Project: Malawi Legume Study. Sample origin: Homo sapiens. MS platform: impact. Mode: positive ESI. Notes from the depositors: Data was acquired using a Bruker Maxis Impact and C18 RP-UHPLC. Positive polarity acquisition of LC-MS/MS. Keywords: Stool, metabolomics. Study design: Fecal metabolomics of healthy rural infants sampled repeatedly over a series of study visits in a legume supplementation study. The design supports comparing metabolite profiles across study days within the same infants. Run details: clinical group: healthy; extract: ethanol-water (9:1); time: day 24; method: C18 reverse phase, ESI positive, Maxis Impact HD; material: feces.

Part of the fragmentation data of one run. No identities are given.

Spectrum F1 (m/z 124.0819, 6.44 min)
[83.0496,73%]
[84.0609,100%]
[84.9566,69%]

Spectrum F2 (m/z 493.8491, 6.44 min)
[104.1066,26%]
[105.1066,4%]
[124.9975,5%]
[184.0733,100%]
[237.1134,4%]
[276.2846,4%]
[288.9312,5%]
[313.2708,7%]
[429.0253,6%]
[478.3242,5%]

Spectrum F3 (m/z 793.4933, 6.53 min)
[241.1077,7%]
[337.1023,37%]
[354.0031,7%]
[460.9103,9%]
[482.2627,6%]
[689.4583,6%]
[747.4865,8%]
[789.5589,7%]
[790.5295,7%]
[793.4914,100%]

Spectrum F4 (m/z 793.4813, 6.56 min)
[170.0865,88%]
[184.0732,76%]
[242.9919,76%]
[269.8567,83%]
[288.9251,76%]
[419.2096,76%]
[624.9202,86%]
[709.6457,76%]
[743.5596,76%]
[790.5737,100%]

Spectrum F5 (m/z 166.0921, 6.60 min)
[84.9571,4%]
[107.0601,6%]
[124.0872,100%]
[125.0705,22%]
[125.0918,10%]
[126.0585,8%]
[161.9952,5%]

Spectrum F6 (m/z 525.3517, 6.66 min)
[106.0478,11%]
[186.1189,15%]
[327.1995,19%]
[339.2944,10%]
[341.2781,17%]
[341.3080,31%]
[421.2763,11%]
[507.7834,9%]
[509.4180,13%]
[525.3492,100%]

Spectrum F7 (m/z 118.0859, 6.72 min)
[100.1007,2%]
[118.0865,100%]

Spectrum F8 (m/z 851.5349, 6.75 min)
[87.0432,18%]
[124.0412,7%]
[206.1279,9%]
[498.9456,7%]
[562.0145,7%]
[747.4882,7%]
[805.5209,14%]
[806.5433,7%]
[847.5698,11%]
[851.5300,100%]

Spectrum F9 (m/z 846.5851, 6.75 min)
[87.0426,64%]
[137.1332,39%]
[233.1742,33%]
[238.0820,37%]
[333.1416,36%]
[354.8674,31%]
[377.2581,31%]
[451.1913,32%]
[805.5317,68%]
[846.5854,100%]

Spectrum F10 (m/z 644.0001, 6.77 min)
[80.9491,15%]
[133.0854,11%]
[149.1326,10%]
[285.1370,10%]
[322.8020,8%]
[546.2846,10%]
[579.2796,9%]
[599.0790,10%]
[621.0461,8%]
[644.0062,100%]

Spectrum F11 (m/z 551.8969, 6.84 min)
[117.0913,100%]
[175.1296,59%]
[233.1764,54%]
[264.1924,71%]
[302.7155,85%]
[382.0374,68%]
[540.9182,51%]
[541.2606,64%]
[544.7955,69%]
[548.3849,51%]

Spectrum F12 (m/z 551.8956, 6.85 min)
[99.0796,41%]
[117.0890,100%]
[158.9547,32%]
[175.1291,35%]
[186.1209,27%]
[195.0314,34%]
[215.1435,55%]
[244.1689,30%]
[279.2077,27%]
[550.2953,29%]

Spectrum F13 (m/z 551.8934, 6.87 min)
[99.0866,53%]
[117.0919,100%]
[159.0117,60%]
[232.1218,60%]
[369.3327,64%]
[371.2154,57%]
[447.2914,58%]
[506.0141,57%]
[543.3985,72%]
[550.3008,75%]

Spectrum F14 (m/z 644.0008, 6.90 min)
[147.9989,47%]
[171.0143,51%]
[177.1230,100%]
[184.0789,70%]
[205.1125,51%]
[250.9426,74%]
[301.1512,53%]
[357.0813,56%]
[585.2852,53%]
[642.4827,86%]

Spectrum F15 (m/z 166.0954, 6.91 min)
[79.0524,6%]
[84.9607,4%]
[102.9672,7%]
[107.9633,4%]
[124.0865,100%]
[125.0702,20%]
[125.0913,5%]
[148.0769,5%]
[149.0730,5%]
[166.0992,91%]

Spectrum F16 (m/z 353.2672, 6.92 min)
[129.0744,6%]
[137.0546,4%]
[156.8063,5%]
[237.2237,4%]
[307.2939,4%]
[310.1738,4%]
[331.3081,6%]
[335.2937,5%]
[351.2667,6%]
[353.2648,100%]

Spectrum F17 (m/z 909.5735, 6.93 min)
[87.0327,8%]
[200.9579,8%]
[321.9103,8%]
[411.2894,10%]
[493.1763,7%]
[551.2976,8%]
[839.7239,7%]
[851.5704,10%]
[863.5721,21%]
[909.5708,100%]

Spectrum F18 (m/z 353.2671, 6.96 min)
[116.9617,9%]
[117.0767,8%]
[132.0613,11%]
[135.1140,8%]
[153.1062,9%]
[184.0801,9%]
[189.1461,8%]
[331.1888,9%]
[338.3493,9%]
[353.2670,100%]

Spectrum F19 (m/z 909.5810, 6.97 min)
[132.9863,8%]
[187.0922,11%]
[490.0037,9%]
[716.2194,11%]
[841.5645,11%]
[863.5691,17%]
[864.5647,10%]
[877.4019,9%]
[906.6314,21%]
[909.5744,100%]

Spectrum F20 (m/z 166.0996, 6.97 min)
[83.0628,10%]
[84.0432,11%]
[108.0702,6%]
[124.0591,7%]
[124.0875,100%]
[125.0455,6%]
[125.0748,12%]
[150.0676,7%]
[161.9850,6%]
[166.0959,85%]

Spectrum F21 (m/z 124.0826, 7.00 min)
[123.0898,14%]
[124.0334,3%]
[124.0866,100%]
[124.2094,1%]

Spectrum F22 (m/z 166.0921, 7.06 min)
[82.0244,4%]
[84.0439,8%]
[107.9656,7%]
[108.0086,6%]
[110.0704,6%]
[121.0770,5%]
[121.9709,6%]
[124.0875,100%]
[125.0729,5%]
[149.0667,6%]

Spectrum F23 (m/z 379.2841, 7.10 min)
[138.1373,9%]
[162.9825,8%]
[169.1597,7%]
[184.0743,11%]
[223.1244,9%]
[249.0659,10%]
[263.9653,10%]
[279.0128,7%]
[286.0451,10%]
[379.2838,100%]

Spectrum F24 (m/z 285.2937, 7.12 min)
[80.9470,50%]
[126.1274,80%]
[169.1172,65%]
[231.1093,85%]
[231.1472,45%]
[241.9801,100%]
[244.1785,52%]
[249.1380,48%]
[251.1373,67%]
[253.0721,60%]

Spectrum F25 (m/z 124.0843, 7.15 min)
[83.0593,5%]
[84.0667,1%]
[96.1056,2%]
[118.9692,2%]
[124.0864,100%]

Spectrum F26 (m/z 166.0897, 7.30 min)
[81.0414,8%]
[82.9462,7%]
[107.0586,9%]
[108.0325,10%]
[124.0522,15%]
[124.0869,100%]
[125.0724,33%]
[125.0894,26%]
[148.0910,12%]
[149.0871,10%]

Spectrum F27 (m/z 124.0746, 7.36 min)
[83.0638,100%]
[107.0598,94%]

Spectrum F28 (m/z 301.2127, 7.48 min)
[82.9466,3%]
[95.0847,4%]
[175.0893,3%]
[240.2385,8%]
[243.1318,5%]
[257.1995,4%]
[257.2475,4%]
[258.2531,14%]
[276.2604,9%]
[301.2128,100%]

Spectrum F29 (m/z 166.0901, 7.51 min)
[81.0389,7%]
[83.0589,14%]
[99.0550,4%]
[108.0036,7%]
[124.0868,100%]
[125.0634,4%]
[125.0848,14%]
[143.9962,5%]
[148.0874,5%]
[149.0506,6%]

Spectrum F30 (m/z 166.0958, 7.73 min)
[84.0456,5%]
[123.0879,9%]
[124.0669,7%]
[124.0874,100%]
[125.0856,9%]
[148.1085,5%]
[149.0832,5%]
[149.1003,6%]
[150.0616,5%]

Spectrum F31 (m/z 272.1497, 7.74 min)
[142.9479,5%]
[175.0505,5%]
[181.1290,8%]
[198.9629,5%]
[230.1405,25%]
[231.1187,8%]
[236.9848,5%]
[270.2134,7%]
[270.2792,100%]
[272.1482,31%]

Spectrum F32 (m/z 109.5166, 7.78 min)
[87.0044,25%]
[88.0056,28%]
[97.0092,30%]
[98.0163,39%]
[106.0148,100%]

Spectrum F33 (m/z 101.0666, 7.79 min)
[82.0720,100%]

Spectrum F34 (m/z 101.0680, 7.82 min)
[83.0863,16%]
[98.0072,9%]
[101.0706,100%]

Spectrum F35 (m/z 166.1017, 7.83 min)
[83.0629,4%]
[84.0467,3%]
[91.0526,3%]
[97.0741,3%]
[107.0590,7%]
[124.0862,54%]
[149.0667,2%]
[150.0643,4%]
[164.0790,2%]
[166.0986,100%]

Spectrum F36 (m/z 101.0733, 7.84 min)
[82.0653,4%]
[83.0860,15%]
[84.0885,5%]
[98.0077,5%]
[101.0705,100%]

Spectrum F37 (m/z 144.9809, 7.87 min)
[85.0399,16%]
[98.0605,7%]
[103.9557,7%]
[104.0421,3%]
[118.9825,6%]
[121.9650,100%]
[123.9454,5%]
[131.9643,10%]
[144.9787,23%]

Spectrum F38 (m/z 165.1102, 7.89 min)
[81.0423,4%]
[123.0566,5%]
[123.0936,6%]
[124.0871,100%]
[125.0661,4%]
[125.0914,8%]
[131.9640,5%]
[148.0848,7%]
[149.0701,4%]
[165.1124,37%]

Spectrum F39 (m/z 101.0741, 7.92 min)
[100.0735,25%]
[100.1097,13%]
[101.0719,100%]
[101.1125,11%]

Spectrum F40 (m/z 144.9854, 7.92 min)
[85.0379,11%]
[86.0968,4%]
[87.0207,5%]
[104.0441,8%]
[121.9663,100%]
[123.9606,5%]
[131.9590,9%]
[133.9382,6%]
[144.9815,28%]

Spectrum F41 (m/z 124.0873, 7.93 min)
[83.0613,3%]
[124.0869,100%]

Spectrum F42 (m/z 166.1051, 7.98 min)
[107.0580,3%]
[124.0881,100%]
[125.0710,24%]
[148.0873,13%]
[150.0628,4%]
[150.1004,5%]

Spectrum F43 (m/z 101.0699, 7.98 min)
[83.0740,5%]
[83.0885,8%]
[101.0708,100%]

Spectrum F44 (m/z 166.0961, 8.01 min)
[84.0447,4%]
[107.0589,5%]
[124.0682,12%]
[124.0869,92%]
[125.0796,3%]
[126.0933,3%]
[148.0899,6%]
[149.0299,5%]
[149.0947,4%]
[166.0984,100%]

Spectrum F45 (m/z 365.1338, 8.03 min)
[123.0387,4%]
[124.0806,4%]
[158.9643,8%]
[198.9160,5%]
[203.1573,5%]
[293.1345,6%]
[306.1236,6%]
[338.0915,5%]
[363.1783,5%]
[365.1359,100%]

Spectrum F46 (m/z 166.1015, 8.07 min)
[83.0605,3%]
[85.0400,3%]
[123.0916,4%]
[124.0481,5%]
[124.0872,64%]
[125.0768,9%]
[142.9163,3%]
[148.0852,7%]
[150.0684,3%]
[166.0985,100%]

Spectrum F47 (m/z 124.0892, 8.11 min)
[83.0568,1%]
[85.0807,1%]
[124.0863,100%]

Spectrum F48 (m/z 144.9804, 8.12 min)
[89.0655,5%]
[100.0765,6%]
[103.9594,8%]
[104.0466,21%]
[114.9726,10%]
[117.9801,4%]
[121.9664,100%]
[131.9633,5%]
[133.9547,8%]
[144.9815,28%]

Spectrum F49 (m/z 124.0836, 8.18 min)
[83.0474,1%]
[83.0603,2%]
[84.0550,1%]
[92.9501,1%]
[107.0593,1%]
[124.0869,100%]

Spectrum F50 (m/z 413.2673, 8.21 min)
[80.9441,13%]
[127.1144,7%]
[130.0880,8%]
[159.0756,9%]
[234.1647,9%]
[301.1266,16%]
[344.8942,10%]
[350.1239,8%]
[411.3597,8%]
[413.2641,100%]

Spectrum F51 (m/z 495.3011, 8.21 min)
[167.9174,6%]
[184.8943,14%]
[287.2634,7%]
[313.2784,7%]
[338.7100,10%]
[345.2451,7%]
[378.8124,6%]
[425.2899,6%]
[482.2975,7%]
[495.3066,100%]

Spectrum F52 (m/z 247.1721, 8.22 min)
[80.9441,11%]
[107.9677,7%]
[124.0879,100%]
[125.0899,21%]
[147.0109,7%]
[148.0843,23%]
[165.1150,18%]
[190.1096,9%]
[204.1336,8%]
[247.1724,20%]

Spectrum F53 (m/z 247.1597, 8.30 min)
[90.9683,7%]
[124.0871,100%]
[125.0743,8%]
[125.0905,15%]
[126.0890,6%]
[135.9702,4%]
[148.0892,11%]
[149.0532,5%]
[166.1127,5%]
[205.1048,6%]

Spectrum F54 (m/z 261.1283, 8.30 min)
[118.0845,7%]
[120.0839,6%]
[149.0578,11%]
[162.0958,8%]
[175.1057,10%]
[191.8917,6%]
[223.9416,18%]
[244.1368,7%]
[261.1295,100%]

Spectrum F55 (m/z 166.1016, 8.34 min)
[88.0370,3%]
[107.0630,5%]
[124.0859,92%]
[125.0674,11%]
[125.0838,7%]
[126.0801,4%]
[147.0884,5%]
[148.0867,10%]
[164.1181,4%]
[166.0978,100%]

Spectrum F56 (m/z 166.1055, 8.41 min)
[84.0430,6%]
[107.0605,4%]
[124.0885,100%]
[125.0720,9%]
[125.0873,11%]
[125.1075,3%]
[148.0915,3%]
[150.0673,5%]
[151.0099,4%]
[151.0581,3%]

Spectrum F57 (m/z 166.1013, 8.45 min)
[83.0616,2%]
[84.0444,11%]
[85.0415,3%]
[107.0592,3%]
[108.0053,3%]
[124.0885,86%]
[125.0750,12%]
[148.0616,2%]
[150.0690,5%]
[166.0998,100%]

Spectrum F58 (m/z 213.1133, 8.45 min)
[114.0589,5%]
[143.8656,7%]
[195.0111,10%]
[197.0624,7%]
[213.1152,100%]

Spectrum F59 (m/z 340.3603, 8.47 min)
[88.0748,10%]
[93.0743,2%]
[113.0570,2%]
[129.0903,4%]
[184.1735,4%]
[311.1183,4%]
[338.1161,5%]
[338.1555,3%]
[338.3320,2%]
[340.3611,100%]

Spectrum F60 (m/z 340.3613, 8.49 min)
[88.0744,6%]
[90.9775,3%]
[109.0973,3%]
[117.0688,2%]
[228.0406,2%]
[237.1558,2%]
[281.1022,2%]
[338.1084,14%]
[338.3526,3%]
[340.3601,100%]
